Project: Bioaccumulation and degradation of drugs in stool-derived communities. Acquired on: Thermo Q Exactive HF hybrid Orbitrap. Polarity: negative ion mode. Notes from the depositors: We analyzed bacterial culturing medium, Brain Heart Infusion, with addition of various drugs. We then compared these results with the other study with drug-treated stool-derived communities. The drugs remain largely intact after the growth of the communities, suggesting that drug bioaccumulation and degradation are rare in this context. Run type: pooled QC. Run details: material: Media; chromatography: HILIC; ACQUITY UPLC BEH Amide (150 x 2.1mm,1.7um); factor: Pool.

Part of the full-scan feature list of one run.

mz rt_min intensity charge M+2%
242.093 0.75 1.9e5 - -
249.098 0.75 1.9e5 - -
170.045 0.75 1.6e5 - -
99.008 0.75 1.3e5 - -
233.028 0.75 1.2e5 - -
119.034 0.75 1.2e6 - -
250.072 0.75 6.3e5 - -
246.067 0.75 6.3e5 - -
71.013 0.75 5.5e5 - -
286.120 0.75 2.6e5 - -
332.125 0.75 2.5e5 - -
152.035 0.75 2.3e5 - -
91.054 0.75 1.9e5 - -
145.031 0.75 1.8e5 - -
368.219 0.75 1.4e5 - -
245.093 0.76 5.6e5 - -
527.252 0.76 4.0e5 1 -
147.026 0.76 3.2e5 - -
277.184 0.76 2.6e5 - -
342.172 0.76 1.7e5 - -
297.146 0.76 1.4e5 - -
87.044 0.77 9.5e5 - -
250.109 0.77 7.6e5 1 -
303.125 0.77 4.3e5 - -
290.034 0.77 3.1e5 - -
386.198 0.77 1.8e5 - -
289.141 0.77 1.5e5 - -
253.002 0.78 8.9e5 - -
243.099 0.78 3.3e5 - -
216.930 0.78 2.7e5 - -
303.084 0.78 2.2e5 - -
230.960 0.78 1.9e5 - -
205.009 0.78 1.4e5 - -
434.197 0.78 1.3e5 - -
267.099 0.78 1.3e6 1 -
174.077 0.78 1.2e6 - -
411.103 0.78 4.0e5 - -
173.056 0.78 2.0e5 - -
268.060 0.78 1.9e5 - -
213.124 0.78 1.3e5 - -
134.864 0.78 1.2e5 - -
261.098 0.78 1.2e5 - -
180.066 0.79 9.0e5 1 -
127.039 0.79 3.8e5 - -
496.283 0.79 3.3e5 - -
127.000 0.79 3.1e5 - -
358.167 0.79 2.9e5 - -
345.135 0.79 2.3e5 - -
94.029 0.79 1.7e5 - -
241.041 0.79 1.6e5 - -
315.156 0.79 1.5e5 - -
345.038 0.79 1.4e5 - -
80.964 0.79 1.3e5 - -
288.109 0.79 1.2e5 - -
376.156 0.80 1.0e6 1 -
84.950 0.80 8.6e5 - -
153.041 0.80 6.0e5 - -
232.119 0.80 5.6e5 - -
251.070 0.80 5.6e5 - -
255.135 0.80 5.0e5 - -
467.097 0.80 4.9e5 - -
297.075 0.80 4.2e5 - -
237.041 0.80 4.0e5 - -
317.125 0.80 3.4e5 - -
208.061 0.80 3.1e5 - -
491.251 0.80 2.8e5 - -
420.183 0.80 2.8e5 - -
195.077 0.80 2.3e5 - -
285.182 0.80 2.2e5 - -
394.198 0.80 2.0e5 - -
439.257 0.80 2.0e5 - -
343.924 0.80 1.8e5 - -
245.049 0.80 1.6e5 - -
229.083 0.80 1.4e5 - -
313.032 0.80 1.4e5 - -
309.102 0.80 1.2e6 1 -
329.013 0.80 9.8e5 - -
362.141 0.80 5.7e5 1 -
366.166 0.80 4.7e5 - -
283.008 0.80 4.7e5 - -
201.088 0.80 4.6e5 - -
184.080 0.80 4.2e5 - -
246.078 0.80 3.9e5 - -
248.060 0.80 3.7e5 - -
255.018 0.80 3.3e5 - -
156.030 0.80 3.0e5 - -
187.061 0.80 2.9e5 - -
154.050 0.80 1.7e5 - -
245.067 0.80 1.4e5 - -
212.093 0.80 1.3e5 - -
196.061 0.81 1.2e6 1 -
389.154 0.81 8.7e5 1 -
301.141 0.81 8.4e5 - -
324.010 0.81 4.6e5 1 -
370.016 0.81 3.5e5 - -
148.043 0.81 2.8e5 - -
271.166 0.81 2.2e5 - -
196.098 0.81 1.7e5 - -
162.982 0.81 1.6e5 - -
372.183 0.81 1.5e5 - -
212.056 0.81 1.4e5 - -
252.037 0.81 1.2e5 - -
374.144 0.82 1.1e6 1 -
216.088 0.82 1.1e6 1 -
295.110 0.82 7.8e5 1 -
219.059 0.82 7.1e5 1 30
331.156 0.82 6.9e5 - -
243.135 0.82 6.7e5 - -
227.089 0.82 4.6e5 - -
328.157 0.82 4.3e5 - -
357.167 0.82 4.2e5 - -
138.055 0.82 3.3e5 - -
441.168 0.82 3.0e5 - -
266.115 0.82 3.0e5 - -
197.056 0.82 2.9e5 - -
233.012 0.82 2.9e5 - -
171.029 0.82 2.8e5 - -
199.061 0.82 2.6e5 - -
183.780 0.82 2.6e5 - -
182.388 0.82 2.6e5 - -
509.209 0.82 2.4e5 - -
413.209 0.82 2.3e5 - -
427.225 0.82 2.3e5 - -
169.017 0.82 2.3e5 - -
316.119 0.82 2.1e5 - -
354.082 0.82 2.0e5 - -
179.038 0.82 1.9e5 - -
149.024 0.82 1.8e5 - -
260.078 0.82 1.8e5 - -
193.054 0.82 1.7e5 - -
308.955 0.82 1.6e5 - -
281.115 0.82 1.6e5 - -
240.088 0.82 1.5e5 - -
175.006 0.82 1.4e5 - -
232.081 0.82 1.3e5 - -
222.937 0.82 1.3e5 - -
311.125 0.82 1.3e5 - -
151.006 0.82 8.3e5 - -
480.172 0.82 7.3e5 1 -
112.016 0.82 5.7e5 - -
211.008 0.82 3.5e5 - -
256.950 0.82 3.5e5 - -
217.108 0.82 3.4e5 - -
257.078 0.82 3.0e5 - -
325.141 0.82 2.6e5 - -
269.151 0.82 2.6e5 - -
232.932 0.82 2.3e5 - -
132.867 0.82 2.0e5 - -
293.055 0.82 1.9e5 - -
111.349 0.82 1.9e5 - -
218.997 0.82 1.7e5 - -
260.114 0.82 1.5e5 - -
272.114 0.82 1.5e5 - -
315.922 0.82 1.4e5 - -
457.068 0.82 1.3e5 - -
154.087 0.82 1.3e5 - -
192.022 0.82 1.3e5 - -
342.204 0.83 1.0e6 1 -
231.087 0.83 7.9e5 - -
254.067 0.83 5.5e5 - -
425.210 0.83 5.5e5 - -
194.045 0.83 5.0e5 - -
167.034 0.83 3.2e5 - -
215.056 0.83 2.4e5 - -
410.210 0.83 2.3e5 - -
247.109 0.83 2.3e5 - -
110.691 0.83 2.0e5 - -
424.225 0.83 1.9e5 - -
290.107 0.83 1.7e5 - -
391.024 0.83 1.7e5 - -
282.019 0.83 1.6e5 - -
208.011 0.83 1.4e5 - -
146.053 0.83 1.2e5 - -
79.956 0.83 1.2e5 - -
229.119 0.84 1.1e6 1 -
283.130 0.84 5.2e5 - -
246.991 0.84 3.8e5 - -
200.056 0.84 3.0e5 - -
446.292 0.84 1.8e5 - -
234.061 0.84 1.2e5 - -
231.077 0.84 8.6e5 - -
173.062 0.84 3.3e5 - -
425.173 0.84 3.0e5 - -
303.099 0.84 2.8e5 - -
215.067 0.84 2.2e5 - -
297.109 0.84 1.7e5 - -
160.841 0.84 1.5e5 - -
321.110 0.84 1.3e5 - -
130.050 0.85 5.6e5 - -
129.019 0.85 5.3e5 - -
186.077 0.85 3.5e5 - -
253.083 0.85 3.2e5 - -
257.067 0.85 3.2e5 - -
102.019 0.85 2.6e5 - -
89.004 0.85 2.3e5 - -
226.018 0.85 2.1e5 - -
217.065 0.85 2.1e5 - -
237.088 0.85 1.9e5 - -
119.036 0.85 1.8e5 - -
173.926 0.85 1.8e5 - -
